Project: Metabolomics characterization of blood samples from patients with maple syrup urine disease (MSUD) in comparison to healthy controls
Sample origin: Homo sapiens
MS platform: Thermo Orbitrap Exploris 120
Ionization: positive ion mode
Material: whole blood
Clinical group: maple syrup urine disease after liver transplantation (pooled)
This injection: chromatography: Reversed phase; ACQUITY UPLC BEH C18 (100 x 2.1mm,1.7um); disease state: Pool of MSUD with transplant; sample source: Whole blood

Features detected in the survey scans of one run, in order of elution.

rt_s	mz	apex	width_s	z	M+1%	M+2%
147	572.4642	1.1e5	5	-	-	-
147	503.3349	1.1e5	5	-	-	-
147	158.9641	1.4e5	22	-	-	-
147	488.3641	2.1e5	5	-	-	-
147	726.5611	1.5e5	28	-	-	-
147	459.3083	1.3e5	5	-	-	-
148	510.4366	7.4e5	5	1	26	5
148	480.3086	2.8e5	24	-	-	-
148	830.5702	1.6e5	19	-	-	-
148	658.4060	1.3e5	7	-	-	-
148	792.5528	1.3e5	12	-	-	-
148	466.4103	1.4e6	5	1	26	6
148	571.4613	5.5e5	5	-	-	-
148	811.6049	5.1e5	32	-	-	-
148	705.5808	1.8e5	21	-	-	-
148	421.3523	1.6e5	5	-	-	-
148	767.5422	1.5e5	25	-	-	-
148	746.6068	1.3e5	34	-	-	-
148	334.3033	1.1e5	6	-	-	-
148	350.3265	1.4e6	6	1	21	-
148	399.3081	1.1e6	5	1	22	-
148	355.2819	8.2e5	5	1	18	-
148	377.3261	8.2e5	5	1	22	-
148	487.3607	7.8e5	5	-	-	-
148	195.1227	3.2e5	41	-	-	-
148	805.5560	3.1e5	25	-	-	-
148	832.5849	2.2e5	18	-	-	-
148	637.4274	1.5e5	9	-	-	-
148	744.5909	1.4e5	25	-	-	-
148	371.2558	1.0e5	5	-	-	-
148	343.2857	4.1e5	30	-	-	-
148	725.5575	3.4e5	29	-	-	-
148	226.9515	2.3e5	17	-	-	-
149	151.0965	2.4e5	5	-	-	-
149	297.2900	1.4e5	5	-	-	-
149	125.0711	1.2e5	40	-	-	-
149	333.2999	4.7e5	5	-	-	-
149	342.2778	1.7e5	26	-	-	-
149	723.5416	1.4e5	21	1	45	-
150	282.2791	1.1e5	6	-	-	-
150	360.2567	1.4e5	5	-	-	-
151	650.4397	9.1e5	9	-	-	-
151	733.5580	1.8e5	44	-	-	-
151	816.6231	1.6e5	46	-	-	-
151	810.6015	9.1e5	34	-	-	-
151	675.5440	5.6e5	38	1	41	-
151	702.5631	3.3e5	34	-	-	-
151	740.5231	3.0e5	27	-	-	-
151	766.5388	2.7e5	35	-	-	-
151	729.5913	2.1e5	24	1	46	-
151	689.5596	2.0e5	32	-	-	-
151	812.6144	1.7e5	28	1	53	-
151	772.5853	1.7e5	28	-	-	-
151	352.2910	1.4e5	21	-	-	-
152	343.7874	2.0e5	26	-	-	-
152	766.5747	1.5e5	28	-	-	-
152	417.3363	1.1e5	4	-	-	-
152	697.5260	1.0e5	21	-	-	-
152	651.4431	3.2e5	10	-	-	-
152	672.4219	2.4e5	9	-	-	-
152	811.6692	1.0e5	27	-	-	-
152	793.0532	1.0e5	3	-	-	-
153	768.5549	1.4e5	25	-	-	-
153	510.3556	1.9e5	14	-	-	-
153	98.5122	5.1e5	6	-	-	-
153	141.9586	2.2e5	6	-	-	-
153	716.5523	1.1e5	7	1	52	-
154	110.0202	1.3e6	6	-	-	-
154	701.5597	7.5e5	42	-	-	-
154	154.9902	2.3e5	5	-	-	-
154	89.5068	2.3e5	5	-	-	-
154	750.5438	1.6e5	23	1	49	-
154	794.6058	1.3e5	52	-	-	-
154	145.1699	1.1e5	31	-	-	-
154	182.9851	7.8e5	6	1	5	-
154	110.5218	1.1e5	2	-	-	-
154	521.4202	1.0e5	4	1	33	-
154	628.4998	2.5e5	7	-	-	-
154	585.4770	1.3e5	7	-	-	-
155	672.5261	1.7e5	7	-	-	-
155	629.5033	1.2e5	6	-	-	-
156	584.4736	3.7e5	7	-	-	-
156	673.5287	1.2e5	9	1	41	-
156	496.4209	8.8e5	6	1	27	7
156	540.4473	5.5e5	7	1	32	8
156	409.3718	4.8e5	6	-	-	-
156	501.3763	1.1e5	7	1	31	-
156	457.3501	4.6e5	6	1	31	-
157	480.4261	2.9e5	7	1	30	-
157	452.3947	1.6e6	6	1	25	4
157	364.3422	9.0e5	7	1	23	-
157	436.3997	8.5e5	6	1	26	-
157	413.3238	4.6e5	6	1	27	-
157	482.3606	1.4e5	15	-	-	-
157	369.2975	3.8e5	7	1	21	-
157	391.3418	3.6e5	6	1	23	-
157	724.5279	1.1e5	28	-	-	-
157	392.3735	8.5e5	6	1	26	-
157	347.3156	1.8e5	8	1	23	-
158	84.2861	4.2e5	21	-	-	-
158	732.5544	3.9e5	51	-	-	-
160	666.3689	1.3e6	4	1	42	10
160	87.0918	4.1e5	1	-	-	-
160	83.0605	3.8e5	1	-	-	-
160	99.0555	3.7e5	1	-	-	-
160	111.0919	2.9e5	1	-	-	-
160	128.1184	2.8e5	1	-	-	-
160	643.2929	2.2e5	4	1	37	-
160	123.0793	1.6e5	1	-	-	-
160	638.3374	6.8e5	4	1	33	-
160	621.3106	2.3e5	4	-	-	-
160	628.1951	1.9e5	5	1	50	-
160	679.3642	1.5e5	4	-	-	-
160	694.4000	1.3e5	4	1	38	-
160	764.5229	1.5e5	18	-	-	-
161	622.4083	1.8e5	12	1	42	-
161	828.5546	1.3e5	6	-	-	-
161	207.1591	2.5e5	79	-	-	-
161	742.5393	1.2e5	33	-	-	-
163	708.5121	4.5e5	13	1	51	15
163	84.2860	4.5e5	2	-	-	-
163	788.6166	3.6e5	60	-	-	-
163	754.5377	2.3e5	15	1	44	-
163	84.3975	2.0e5	46	-	-	-
163	84.5100	1.5e5	57	-	-	-
163	663.4543	1.5e5	11	-	-	-
163	86.7286	1.2e5	10	-	-	-
163	680.4805	2.1e5	12	1	41	-
163	207.1240	1.7e5	96	-	-	-
164	251.1853	1.9e5	78	-	-	-
165	84.2860	3.9e5	5	-	-	-
165	789.6212	1.8e5	61	-	-	-
166	536.1656	1.1e6	9	-	-	-
166	538.1620	3.1e5	8	-	-	-
166	174.1277	1.3e5	98	-	-	-
167	537.1657	4.7e5	9	-	-	-
168	284.2948	1.4e6	6	1	20	2
168	539.1622	1.1e5	8	-	-	-
168	67.0415	1.2e5	85	-	-	-
168	123.0918	1.6e5	90	-	-	-
169	664.4563	1.3e5	16	-	-	-
169	524.3713	1.0e6	27	-	-	-
169	684.2034	1.2e5	19	1	55	-
170	525.3747	2.7e5	29	-	-	-
172	84.2860	3.1e5	1	-	-	-
173	82.0526	1.6e5	79	-	-	-
173	83.0605	5.1e5	1	-	-	-
173	87.0918	3.1e5	1	-	-	-
173	99.0556	2.9e5	1	-	-	-
173	128.1184	2.6e5	2	-	-	-
173	97.0762	2.3e5	2	-	-	-
173	123.0793	1.2e5	1	-	-	-
174	84.2860	3.3e5	4	-	-	-
174	678.4709	1.2e5	21	1	44	-
175	69.0447	7.5e5	46	-	-	-
176	74.0978	1.1e5	4	-	-	-
177	84.2860	3.4e5	1	-	-	-
177	830.5526	1.4e5	32	-	-	-
179	83.0605	4.7e5	1	-	-	-
179	87.0918	3.0e5	1	-	-	-
179	128.1183	2.4e5	1	-	-	-
179	111.0919	2.4e5	1	-	-	-
179	113.1075	2.1e5	1	-	-	-
179	123.0793	1.4e5	1	-	-	-
180	84.2860	3.3e5	6	-	-	-
180	101.0712	1.4e6	16	-	-	-
180	83.0605	5.0e5	1	-	-	-
180	99.0555	4.6e5	1	-	-	-
180	97.0762	3.1e5	1	-	-	-
180	125.0904	2.4e5	79	-	-	-
180	128.1183	1.9e5	2	-	-	-
180	87.0918	1.8e5	2	-	-	-
181	80.0370	4.7e5	88	-	-	-
181	123.0793	2.1e5	2	-	-	-
184	79.0291	1.2e5	75	-	-	-
185	101.0712	1.4e6	5	-	-	-
185	116.1436	5.9e5	64	-	-	-
186	788.5440	2.1e5	22	1	51	-
186	768.5904	1.5e5	37	1	47	-
186	84.2861	3.3e5	19	-	-	-
186	730.5389	2.1e5	27	1	45	-
188	83.0605	3.2e5	1	-	-	-
188	99.0555	3.1e5	1	-	-	-
188	97.0762	1.8e5	1	-	-	-
188	123.0793	1.7e5	1	-	-	-
188	87.0918	1.6e5	1	-	-	-
188	101.0712	1.4e6	2	-	-	-
188	184.9855	5.3e5	16	-	-	-
188	110.0202	2.2e5	12	-	-	-
189	385.3465	3.5e5	8	1	32	-
190	367.3359	4.1e5	7	1	33	-
190	619.4912	1.8e5	9	1	34	-
190	182.9851	2.4e5	11	-	-	-
194	199.1261	1.2e5	72	-	-	-
195	101.0712	1.4e6	6	-	-	-
197	101.0712	1.4e6	2	-	-	-
198	403.3570	1.4e5	5	1	27	-
199	99.0555	3.7e5	2	-	-	-
199	123.0793	2.4e5	1	-	-	-
200	87.0919	7.4e5	1	-	-	-
